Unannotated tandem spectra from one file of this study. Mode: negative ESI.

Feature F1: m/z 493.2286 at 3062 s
mz | Int. %
---: | ---:
447.2907 | 100
448.3170 | 48

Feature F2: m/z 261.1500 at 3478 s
mz | Int. %
---: | ---:
243.1386 | 100

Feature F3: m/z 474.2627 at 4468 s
mz | Int. %
---: | ---:
214.0678 | 3
277.2851 | 100
278.3014 | 34
431.3845 | 1

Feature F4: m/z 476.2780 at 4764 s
mz | Int. %
---: | ---:
214.0502 | 2
279.3056 | 100
280.3818 | 24

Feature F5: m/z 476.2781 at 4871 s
mz | Int. %
---: | ---:
196.0204 | 2
214.1430 | 1
279.2706 | 100

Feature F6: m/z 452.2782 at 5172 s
mz | Int. %
---: | ---:
196.0182 | 2
214.1534 | 1
255.2855 | 100

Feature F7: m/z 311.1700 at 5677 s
mz | Int. %
---: | ---:
169.9304 | 8
183.0085 | 100
183.9966 | 15
197.1271 | 10
198.2187 | 5
210.9803 | 2
212.0084 | 2
213.1661 | 1
226.1392 | 2
239.1703 | 11
247.2825 | 7
251.2372 | 3
268.2870 | 3
271.1543 | 2
282.2338 | 1
293.1435 | 45
295.1854 | 3
295.9663 | 1

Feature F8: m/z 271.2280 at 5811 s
mz | Int. %
---: | ---:
183.1200 | 9
187.1278 | 2
190.9599 | 14
199.1508 | 4
203.0518 | 5
205.0279 | 6
211.2231 | 25
213.1480 | 4
225.2155 | 100
226.2883 | 7
235.1813 | 13
235.9640 | 15
253.1973 | 37
255.1887 | 12

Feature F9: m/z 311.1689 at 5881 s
mz | Int. %
---: | ---:
150.9024 | 1
170.0471 | 5
183.0097 | 100
183.9885 | 15
196.9362 | 6
198.0346 | 2
199.0967 | 2
211.2036 | 2
213.2025 | 2
225.0523 | 5
226.1069 | 4
237.2211 | 1
247.2984 | 5
249.1503 | 8
264.1947 | 1
267.3364 | 12
269.2254 | 2
293.2211 | 31

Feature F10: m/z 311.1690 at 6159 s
mz | Int. %
---: | ---:
96.9768 | 2
98.8732 | 1
170.0331 | 3
183.0095 | 100
184.0682 | 17
197.0159 | 11
198.0804 | 4
211.1939 | 1
212.1419 | 2
225.2038 | 2
226.0001 | 2
239.2679 | 7
247.2718 | 6
254.3146 | 1
293.3156 | 7

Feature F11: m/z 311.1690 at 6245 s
mz | Int. %
---: | ---:
170.0172 | 4
183.0060 | 100
184.0828 | 7
197.0420 | 7
198.0755 | 3
225.0424 | 3
225.9457 | 2
239.1900 | 5
249.2676 | 2
253.1015 | 2
255.3151 | 1
267.1325 | 3
275.2049 | 2
293.2932 | 5
311.1709 | 11

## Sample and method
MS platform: LTQ-FT
